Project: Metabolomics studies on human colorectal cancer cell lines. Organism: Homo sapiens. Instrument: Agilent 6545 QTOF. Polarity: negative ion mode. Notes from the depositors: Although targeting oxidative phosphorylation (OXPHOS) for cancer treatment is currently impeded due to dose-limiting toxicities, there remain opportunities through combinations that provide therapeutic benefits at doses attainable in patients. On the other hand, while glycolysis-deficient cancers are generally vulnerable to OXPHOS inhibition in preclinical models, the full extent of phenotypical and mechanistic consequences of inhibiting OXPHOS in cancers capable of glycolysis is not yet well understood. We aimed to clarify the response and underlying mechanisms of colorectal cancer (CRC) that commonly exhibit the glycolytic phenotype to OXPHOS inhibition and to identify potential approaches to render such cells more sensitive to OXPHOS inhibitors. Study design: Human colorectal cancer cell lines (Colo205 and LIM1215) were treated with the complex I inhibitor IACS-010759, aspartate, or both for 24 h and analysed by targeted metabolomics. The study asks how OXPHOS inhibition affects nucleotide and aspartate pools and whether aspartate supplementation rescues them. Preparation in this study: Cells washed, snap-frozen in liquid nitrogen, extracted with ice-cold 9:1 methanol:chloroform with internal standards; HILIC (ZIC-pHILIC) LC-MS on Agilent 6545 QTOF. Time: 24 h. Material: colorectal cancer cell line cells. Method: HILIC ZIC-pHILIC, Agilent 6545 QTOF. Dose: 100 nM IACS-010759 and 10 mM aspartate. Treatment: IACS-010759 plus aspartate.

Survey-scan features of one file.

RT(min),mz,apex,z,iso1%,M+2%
3.65,241.143,1.1e4,-,-,-
3.69,269.138,2.3e4,1,19,-
3.69,269.159,1.1e4,-,-,-
3.72,766.564,3.1e4,-,-,-
3.74,473.304,1.2e4,-,-,-
3.81,157.123,1.6e4,1,15,-
3.81,417.094,1.4e4,-,-,-
3.82,230.986,1.2e4,-,-,-
3.89,417.095,1.5e4,-,-,-
3.92,313.165,1.5e4,1,20,-
4.01,766.565,2.0e4,-,-,-
4.08,243.179,1.4e4,-,-,-
4.12,242.193,4.4e4,1,16,-
4.13,242.175,9.4e4,-,-,-
4.30,239.139,1.2e4,-,-,-
4.32,228.160,1.6e4,1,16,-
4.33,417.095,1.5e4,-,-,-
4.36,297.171,4.2e5,1,17,3
4.36,297.191,2.3e5,-,-,-
4.36,235.170,5.6e4,-,-,-
4.36,235.189,2.7e4,1,16,-
4.38,341.159,1.3e5,1,19,4
4.38,341.180,6.5e4,1,20,-
4.38,240.100,1.2e4,1,22,-
4.50,129.055,1.3e4,-,-,-
4.51,214.145,2.8e4,1,17,-
4.51,214.162,1.5e4,1,16,-
4.52,236.093,3.6e4,1,14,-
4.52,236.111,1.8e4,-,-,-
4.53,237.124,8.3e4,1,15,-
4.53,202.108,5.2e4,1,13,-
4.53,237.143,4.2e4,1,14,-
4.53,202.125,2.6e4,1,14,-
4.54,211.097,1.8e4,1,17,-
4.75,120.901,4.6e4,-,-,-
4.79,116.907,1.3e5,-,-,-
4.80,119.050,8.7e4,-,-,-
4.80,120.040,1.2e4,-,-,-
4.83,116.921,6.5e4,-,-,-
4.84,119.036,1.7e5,-,-,-
